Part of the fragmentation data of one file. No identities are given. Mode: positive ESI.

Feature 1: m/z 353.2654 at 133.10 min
64.9757 (7%), 72.0818 (100%), 75.0568 (35%), 80.9474 (48%), 90.0921 (10%), 90.9761 (8%), 96.0891 (54%), 96.1182 (4%), 125.1327 (8%), 146.0555 (42%), 216.8863 (17%), 246.8059 (36%), 247.1277 (9%), 260.8347 (21%), 264.9402 (30%), 264.9763 (3%), 308.7416 (3%), 310.3429 (23%), 342.1581 (26%), 353.2657 (34%)

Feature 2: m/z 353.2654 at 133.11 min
61.0447 (26%), 64.9772 (10%), 69.0694 (68%), 80.9497 (100%), 90.0921 (43%), 90.9765 (84%), 91.0052 (6%), 111.0823 (25%), 158.9592 (41%), 170.8857 (26%), 203.0523 (19%), 216.8826 (15%), 233.8043 (46%), 263.1654 (92%), 303.1517 (25%), 353.2646 (77%)

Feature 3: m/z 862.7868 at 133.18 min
149.0953 (6%), 158.9547 (2%), 179.0970 (6%), 184.0694 (12%), 184.0985 (1%), 226.9532 (25%), 227.0060 (1%), 264.7272 (2%), 443.3069 (1%), 448.1084 (2%), 565.4949 (4%), 575.4952 (19%), 576.5002 (3%), 577.5268 (2%), 590.4701 (1%), 602.5069 (1%), 603.5381 (5%), 657.8217 (9%), 731.7167 (2%), 749.7120 (2%), 802.3280 (1%), 804.5472 (4%), 820.7749 (6%), 821.9195 (5%), 831.7190 (3%), 862.7829 (100%)

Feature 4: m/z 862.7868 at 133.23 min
143.1392 (8%), 200.9469 (3%), 263.2334 (13%), 296.1532 (10%), 296.2101 (1%), 386.8625 (2%), 413.3368 (6%), 418.2214 (2%), 443.3072 (2%), 455.1962 (2%), 539.4935 (4%), 551.4952 (1%), 552.4839 (2%), 553.5016 (8%), 575.5037 (14%), 614.8211 (5%), 617.5358 (1%), 619.8194 (2%), 634.6426 (6%), 650.8735 (2%), 694.9161 (3%), 726.7997 (2%), 726.8397 (3%), 792.5861 (1%), 812.6544 (3%), 862.7811 (100%)

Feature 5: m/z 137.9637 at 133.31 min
67.0402 (16%), 83.0572 (70%), 93.0686 (100%)

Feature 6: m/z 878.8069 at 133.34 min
46.0657 (100%), 47.0701 (4%), 85.0657 (8%), 237.0756 (2%), 579.5240 (5%), 597.4704 (3%), 599.4917 (2%), 664.9409 (4%), 861.8127 (2%)

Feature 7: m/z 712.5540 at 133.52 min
40.9609 (23%), 71.0830 (22%), 91.0186 (5%), 226.9511 (19%), 293.0888 (10%), 304.9008 (14%), 315.0119 (8%), 344.2237 (16%), 345.2314 (8%), 362.9302 (53%), 422.8668 (13%), 430.7465 (14%), 430.9492 (15%), 435.0937 (7%), 440.8583 (27%), 440.8871 (9%), 440.9526 (6%), 476.6894 (8%), 508.8915 (20%), 530.9844 (17%), 531.0751 (2%), 541.0739 (19%), 598.7573 (19%), 598.8834 (9%), 673.0367 (3%), 710.5883 (6%), 712.5579 (100%)

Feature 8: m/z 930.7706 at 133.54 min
100.1117 (100%), 930.7588 (95%)

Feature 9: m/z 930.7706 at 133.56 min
60.0816 (2%), 62.0626 (1%), 83.0854 (3%), 95.0829 (1%), 100.1119 (72%), 101.1144 (2%), 930.7579 (100%)

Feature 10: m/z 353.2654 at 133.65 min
67.0513 (7%), 72.0822 (59%), 90.9737 (24%), 158.9611 (59%), 179.0966 (3%), 180.1793 (15%), 233.0654 (54%), 233.1237 (5%), 234.9242 (33%), 254.1860 (10%), 257.1121 (41%), 269.9240 (18%), 274.9778 (42%), 293.0354 (26%), 295.1570 (17%), 305.0620 (11%), 353.2651 (100%)

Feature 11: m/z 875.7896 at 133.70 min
46.0658 (23%), 57.0698 (4%), 81.0711 (4%), 265.2509 (2%), 339.2872 (6%), 575.5031 (38%), 576.4580 (2%), 576.5056 (100%), 577.5100 (14%), 578.5181 (17%), 579.5192 (2%), 582.8655 (2%), 601.5234 (5%), 602.5193 (12%), 603.5313 (13%), 604.5351 (54%), 605.5353 (5%), 622.7847 (3%), 808.5840 (2%), 858.7659 (5%), 875.7870 (26%)

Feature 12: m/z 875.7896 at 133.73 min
46.0658 (26%), 165.0866 (3%), 237.2134 (3%), 266.2523 (3%), 340.2941 (4%), 575.5026 (31%), 576.5064 (100%), 577.5170 (7%), 578.5193 (12%), 601.5200 (7%), 602.5203 (13%), 603.5304 (22%), 604.5374 (51%), 605.5345 (6%), 858.7581 (7%), 875.7882 (36%)

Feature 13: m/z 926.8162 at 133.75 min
46.0659 (100%), 69.0692 (6%), 81.0685 (2%), 158.9630 (3%), 271.2456 (3%), 289.1061 (3%), 451.3773 (2%), 510.9031 (4%), 547.4450 (3%), 599.5014 (3%), 601.5041 (4%), 602.5211 (3%), 603.5145 (7%), 627.5256 (3%), 628.5357 (7%), 629.5351 (4%), 632.7616 (2%), 908.8526 (2%), 909.7803 (7%), 926.8159 (14%)

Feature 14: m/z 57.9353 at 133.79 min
42.0347 (24%), 43.0433 (13%), 57.9353 (100%)

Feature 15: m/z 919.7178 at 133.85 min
64.9773 (8%), 88.1061 (1%), 90.9765 (10%), 100.1125 (2%), 158.9634 (1%), 226.9475 (1%), 346.7971 (1%), 430.9980 (1%), 501.3084 (1%), 550.8431 (2%), 569.8578 (1%), 576.5038 (3%), 577.5233 (1%), 579.7725 (2%), 579.8636 (1%), 601.4996 (3%), 647.4452 (1%), 778.9806 (1%), 781.7902 (5%), 851.5547 (1%), 852.0065 (2%), 870.5674 (1%), 913.8686 (2%), 917.6351 (1%), 919.7141 (100%)

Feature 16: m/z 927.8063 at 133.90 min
46.0657 (100%), 47.0675 (3%), 67.0537 (3%), 129.0663 (5%), 155.0835 (3%), 226.9467 (2%), 239.2305 (2%), 291.2565 (3%), 599.4894 (3%), 631.4852 (2%), 705.7596 (2%), 910.7807 (9%)

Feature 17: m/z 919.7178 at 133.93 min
158.9662 (3%), 226.9481 (2%), 392.0666 (1%), 575.5046 (1%), 582.5518 (1%), 602.5189 (1%), 620.5706 (1%), 622.5426 (3%), 648.5076 (1%), 665.2958 (5%), 690.8503 (2%), 695.5682 (1%), 702.8326 (1%), 783.5670 (1%), 784.0439 (1%), 822.9984 (1%), 832.0418 (2%), 851.5347 (1%), 919.7156 (100%)

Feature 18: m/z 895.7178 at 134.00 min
60.0824 (6%), 226.9503 (7%), 363.9255 (1%), 543.8130 (1%), 555.8825 (2%), 575.5036 (3%), 578.5154 (2%), 598.4921 (1%), 611.4593 (3%), 623.7532 (5%), 624.4996 (1%), 652.9053 (1%), 713.7734 (3%), 759.7158 (1%), 762.9398 (1%), 772.1721 (3%), 792.5570 (1%), 827.7137 (4%), 828.5579 (7%), 847.6718 (1%), 848.1552 (1%), 895.7188 (100%)

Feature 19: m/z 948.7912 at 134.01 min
95.0823 (5%), 151.1463 (6%), 199.1443 (9%), 229.1929 (5%), 247.2327 (6%), 269.2231 (5%), 297.2516 (5%), 313.2523 (24%), 314.2538 (6%), 337.2741 (16%), 370.3898 (5%), 601.5173 (100%), 602.5252 (7%), 603.5317 (5%), 608.8760 (6%), 625.5164 (5%), 626.5133 (5%), 627.5425 (5%), 649.5170 (25%), 650.5208 (5%), 651.5332 (7%), 652.5392 (7%), 868.7623 (5%), 880.7387 (25%), 881.7539 (5%), 931.7793 (20%), 932.7728 (7%), 948.8002 (69%)

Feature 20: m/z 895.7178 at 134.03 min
64.9802 (2%), 226.9444 (4%), 409.9221 (2%), 456.1175 (3%), 471.0273 (1%), 523.4725 (3%), 551.5044 (3%), 623.5135 (3%), 648.8705 (2%), 659.7448 (1%), 681.1516 (1%), 681.3614 (2%), 691.8827 (1%), 692.3014 (1%), 759.2149 (2%), 828.5345 (1%), 895.7156 (100%)

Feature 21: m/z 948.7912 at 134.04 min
81.0695 (4%), 83.0854 (4%), 133.0992 (7%), 165.1633 (5%), 189.1626 (7%), 217.1871 (4%), 231.2131 (4%), 241.1034 (5%), 243.2134 (5%), 295.2271 (7%), 313.2481 (9%), 337.2698 (5%), 434.3807 (5%), 574.4817 (4%), 601.5162 (100%), 602.5195 (17%), 627.5387 (7%), 646.7661 (5%), 649.5146 (25%), 651.5319 (12%), 725.6670 (4%), 767.5968 (5%), 778.2629 (6%), 880.7388 (18%), 881.7685 (4%), 931.7778 (18%), 932.7781 (7%), 948.7957 (57%)

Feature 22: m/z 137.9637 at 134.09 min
72.0783 (36%), 80.9434 (23%), 81.0726 (20%), 81.0922 (12%), 94.0613 (100%), 96.8929 (20%), 96.9566 (36%)

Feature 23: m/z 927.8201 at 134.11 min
46.0654 (100%), 47.0678 (5%), 83.0859 (5%), 216.9247 (3%), 226.9498 (3%), 240.2404 (3%), 362.9165 (3%), 529.8222 (2%), 534.8671 (4%), 627.5189 (3%), 629.5281 (3%), 910.7923 (3%)

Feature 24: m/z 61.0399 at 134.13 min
44.0138 (100%), 44.0500 (26%), 45.0574 (40%)

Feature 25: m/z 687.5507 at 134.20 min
106.9680 (86%), 135.1146 (38%), 279.1207 (58%), 281.0522 (13%), 304.1396 (13%), 304.1595 (9%), 318.2039 (6%), 321.2417 (100%), 336.9277 (19%), 346.8942 (13%), 388.8733 (11%), 401.0011 (84%), 401.0677 (5%), 415.0029 (17%), 415.8638 (30%), 439.8395 (41%), 521.0177 (35%), 617.9190 (49%), 624.2299 (37%), 671.0970 (10%)

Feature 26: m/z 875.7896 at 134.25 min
575.5012 (44%), 576.5049 (100%), 577.5128 (10%), 578.5200 (11%), 601.5175 (5%), 602.5196 (12%), 603.5336 (20%), 604.5361 (51%), 605.5388 (2%), 858.7603 (6%), 875.7868 (30%)

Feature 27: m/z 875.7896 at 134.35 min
46.0658 (2%), 81.0705 (3%), 83.0862 (2%), 265.2512 (3%), 575.5020 (53%), 576.5058 (100%), 577.5129 (13%), 578.5217 (11%), 601.5168 (7%), 602.5205 (14%), 603.5319 (21%), 604.5368 (40%), 605.5406 (5%), 858.7610 (4%), 875.7850 (36%)

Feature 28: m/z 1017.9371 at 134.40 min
57.0693 (5%), 83.0849 (2%), 85.1003 (4%), 119.0815 (3%), 123.1152 (3%), 147.1100 (2%), 161.1310 (6%), 179.1731 (3%), 217.1904 (3%), 243.2140 (5%), 369.3495 (100%), 370.3554 (10%), 381.3520 (3%), 523.4478 (2%), 649.5920 (6%), 715.6203 (4%), 737.6887 (2%), 1017.9279 (41%)

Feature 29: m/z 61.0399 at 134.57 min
43.0192 (14%), 43.9557 (16%), 44.0133 (100%), 44.0496 (39%), 61.0394 (24%)

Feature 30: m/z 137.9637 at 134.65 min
64.9748 (31%), 67.0542 (28%), 121.1016 (100%)

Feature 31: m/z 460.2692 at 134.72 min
46.0657 (82%), 64.9747 (4%), 73.0295 (41%), 74.0985 (16%), 81.9474 (2%), 90.9760 (13%), 104.0618 (16%), 119.0849 (100%), 129.0496 (4%), 158.9604 (3%), 175.0523 (8%), 187.0956 (16%), 260.2378 (9%), 280.8197 (5%), 291.1156 (6%), 309.2739 (8%), 354.8161 (15%), 368.3280 (5%), 387.1315 (16%), 392.2090 (12%), 427.8236 (25%)

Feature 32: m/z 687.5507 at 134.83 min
64.9778 (11%), 109.0991 (8%), 134.9937 (21%), 191.9078 (10%), 278.8932 (11%), 294.9303 (6%), 304.2306 (6%), 318.2109 (8%), 320.2239 (16%), 322.9620 (10%), 330.9118 (10%), 397.2160 (19%), 414.8648 (10%), 425.1342 (3%), 431.0934 (5%), 432.0808 (8%), 440.9679 (1%), 450.9849 (5%), 551.9835 (8%), 618.9745 (6%), 620.8080 (2%), 620.9987 (6%), 687.5602 (100%)

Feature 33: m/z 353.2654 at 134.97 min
64.9777 (19%), 80.9463 (15%), 84.0798 (37%), 90.9758 (100%), 123.0415 (12%), 139.1132 (6%), 165.0476 (6%), 217.0796 (28%), 228.0387 (17%), 265.2044 (11%), 274.9647 (8%), 275.1088 (4%), 289.0255 (43%), 289.1312 (5%), 291.2335 (12%), 295.1873 (8%), 310.3452 (27%), 321.1642 (6%), 353.2636 (50%)

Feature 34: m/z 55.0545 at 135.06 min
53.0387 (100%), 53.0658 (4%)

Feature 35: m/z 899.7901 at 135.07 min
57.0706 (3%), 119.0831 (3%), 121.1001 (3%), 147.1170 (3%), 153.1279 (3%), 173.1321 (5%), 199.1506 (3%), 203.1785 (17%), 204.1799 (7%), 241.1928 (4%), 260.2437 (3%), 269.2245 (8%), 270.2287 (12%), 287.2361 (23%), 288.2391 (12%), 313.2679 (6%), 339.2860 (4%), 340.2896 (5%), 577.5170 (52%), 578.5200 (100%), 579.5197 (6%), 599.5008 (17%), 600.5026 (19%), 625.5167 (12%), 626.5223 (31%), 627.5256 (5%), 882.7612 (19%), 899.7868 (48%)

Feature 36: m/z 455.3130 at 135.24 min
90.9757 (2%), 170.9997 (2%), 189.0427 (7%), 198.1665 (2%), 205.1008 (5%), 208.1420 (9%), 209.0728 (2%), 217.7997 (4%), 236.9108 (3%), 263.1696 (3%), 263.8579 (6%), 273.2246 (2%), 289.7824 (4%), 290.3002 (4%), 318.7821 (2%), 318.8697 (4%), 318.9610 (4%), 319.7919 (13%), 329.1725 (5%), 345.8307 (2%), 349.0219 (1%), 377.8833 (13%), 395.1942 (2%), 408.7767 (2%), 409.7931 (5%), 410.7914 (4%), 423.1075 (4%), 455.3128 (100%)

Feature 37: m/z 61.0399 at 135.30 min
44.0141 (100%), 44.0509 (11%), 45.0546 (29%), 61.0388 (9%)

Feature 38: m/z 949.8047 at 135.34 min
69.0697 (21%), 117.0714 (14%), 135.0000 (21%), 149.0947 (11%), 151.1442 (10%), 189.1637 (12%), 276.2002 (14%), 293.2192 (10%), 434.3325 (10%), 541.8868 (20%), 601.5154 (9%), 602.5120 (10%), 603.5240 (63%), 604.5374 (100%), 625.5057 (8%), 627.5168 (14%), 628.5346 (8%), 649.5208 (16%), 650.5138 (76%), 651.5224 (11%), 668.3882 (8%), 698.0825 (8%), 783.5939 (9%), 881.7457 (97%), 882.7358 (10%), 932.7813 (28%), 933.7745 (17%), 949.7957 (86%)

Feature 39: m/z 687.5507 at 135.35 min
80.9499 (15%), 156.9843 (15%), 200.9455 (23%), 221.1391 (12%), 226.1077 (25%), 226.1572 (1%), 301.1963 (11%), 301.2184 (2%), 319.2167 (10%), 346.9271 (19%), 399.2399 (22%), 619.0181 (10%), 684.5867 (4%), 687.5578 (100%)

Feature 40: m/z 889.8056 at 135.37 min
46.0649 (4%), 81.0667 (10%), 226.9516 (19%), 244.1488 (16%), 264.2368 (9%), 265.2702 (13%), 430.9220 (3%), 482.8485 (12%), 575.4975 (22%), 576.8342 (4%), 578.5185 (6%), 603.5273 (13%), 604.5428 (4%), 605.8716 (8%), 607.6142 (13%), 615.6129 (27%), 626.6372 (16%), 629.5365 (7%), 726.7858 (7%), 754.6860 (27%), 816.0092 (8%), 821.8967 (8%), 821.9699 (3%), 869.5204 (7%), 871.8427 (24%), 871.8696 (34%), 872.5245 (3%), 889.7963 (100%)

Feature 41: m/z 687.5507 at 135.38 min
64.9782 (12%), 201.9496 (17%), 228.2363 (2%), 263.9193 (5%), 320.8779 (2%), 393.2231 (2%), 398.8805 (16%), 430.1476 (5%), 431.0778 (6%), 502.0572 (11%), 605.9933 (6%), 642.2167 (1%), 664.4825 (3%), 687.5606 (100%)

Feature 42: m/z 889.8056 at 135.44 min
97.0993 (9%), 185.1314 (2%), 277.2462 (7%), 277.2751 (1%), 362.9243 (4%), 460.1227 (2%), 509.1945 (2%), 577.5155 (2%), 579.5193 (2%), 589.5198 (4%), 593.5405 (3%), 607.6041 (4%), 612.2101 (19%), 614.6227 (3%), 617.7970 (2%), 624.6253 (3%), 628.7957 (7%), 629.5610 (6%), 632.6328 (5%), 640.7609 (4%), 648.8228 (5%), 686.8060 (2%), 771.2399 (10%), 831.2885 (2%), 857.6685 (6%), 871.8714 (20%), 872.8848 (6%), 889.8097 (100%)

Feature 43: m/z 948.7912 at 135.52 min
83.0802 (3%), 90.0881 (4%), 91.0527 (3%), 95.0848 (2%), 105.0694 (3%), 124.1229 (3%), 185.1322 (3%), 190.1338 (3%), 203.1717 (5%), 226.9493 (3%), 265.2520 (4%), 287.2370 (3%), 293.2265 (3%), 315.2671 (6%), 540.8041 (3%), 601.5178 (5%), 603.5327 (38%), 604.5317 (6%), 627.5384 (3%), 649.5143 (12%), 650.5209 (4%), 671.5674 (4%), 812.5298 (3%), 878.9307 (4%), 880.7458 (100%), 881.7513 (14%), 931.7743 (8%), 948.7997 (26%)

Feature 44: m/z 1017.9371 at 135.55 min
79.0537 (3%), 85.1001 (5%), 95.0853 (4%), 100.1106 (3%), 123.1149 (6%), 161.1300 (3%), 369.3493 (100%), 370.3513 (3%), 624.4962 (2%), 649.5908 (11%), 686.4285 (3%), 729.6626 (2%), 917.0360 (3%), 997.2911 (2%), 1017.9321 (13%)

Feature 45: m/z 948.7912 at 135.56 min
90.0908 (4%), 90.9761 (5%), 92.0713 (5%), 119.0864 (8%), 130.1564 (5%), 147.1184 (6%), 157.0992 (8%), 163.1448 (4%), 175.1085 (9%), 197.1348 (4%), 226.9473 (9%), 231.2057 (6%), 269.2258 (4%), 287.2336 (7%), 311.2334 (9%), 357.2982 (4%), 603.5304 (48%), 604.5415 (7%), 625.5131 (6%), 627.5219 (5%), 629.5562 (5%), 649.5200 (27%), 879.7259 (4%), 880.7415 (100%), 881.7471 (27%), 894.1221 (5%), 931.7621 (7%), 948.7997 (46%)

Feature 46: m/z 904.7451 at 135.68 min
46.0661 (100%), 47.0693 (3%), 263.2727 (2%), 904.7415 (78%)

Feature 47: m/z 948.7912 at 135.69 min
60.0437 (3%), 85.0635 (6%), 91.0539 (6%), 112.9995 (4%), 175.1490 (3%), 187.1464 (4%), 201.1600 (2%), 214.1672 (3%), 269.2184 (2%), 339.2876 (5%), 472.8936 (7%), 599.5074 (2%), 601.5167 (6%), 603.5292 (29%), 604.5380 (6%), 608.8734 (3%), 625.5031 (2%), 627.5363 (6%), 649.5145 (19%), 650.5128 (9%), 652.5920 (3%), 861.1639 (3%), 879.7347 (9%), 880.7413 (100%), 880.9203 (2%), 881.0566 (3%), 881.7463 (13%), 948.7970 (29%)

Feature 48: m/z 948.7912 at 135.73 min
64.9780 (4%), 79.0545 (4%), 90.0902 (3%), 92.0717 (3%), 95.0844 (3%), 131.0841 (2%), 339.2932 (4%), 602.5172 (3%), 603.5341 (24%), 604.5376 (5%), 627.5272 (5%), 649.5163 (18%), 650.5126 (4%), 879.7363 (3%), 880.6772 (3%), 880.7449 (100%), 881.7490 (10%), 948.7970 (22%)

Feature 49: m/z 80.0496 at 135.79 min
53.0397 (99%), 77.0371 (13%), 80.0495 (100%)

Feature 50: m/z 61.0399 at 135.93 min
43.0285 (10%), 44.0138 (100%), 44.0476 (20%), 46.0531 (12%)

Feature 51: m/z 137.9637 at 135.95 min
42.0354 (23%), 52.9479 (40%), 53.0059 (71%), 79.0533 (100%), 79.0861 (3%)

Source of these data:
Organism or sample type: Homo sapiens
Instrument: 6545 Q-TOF LC/MS
Project: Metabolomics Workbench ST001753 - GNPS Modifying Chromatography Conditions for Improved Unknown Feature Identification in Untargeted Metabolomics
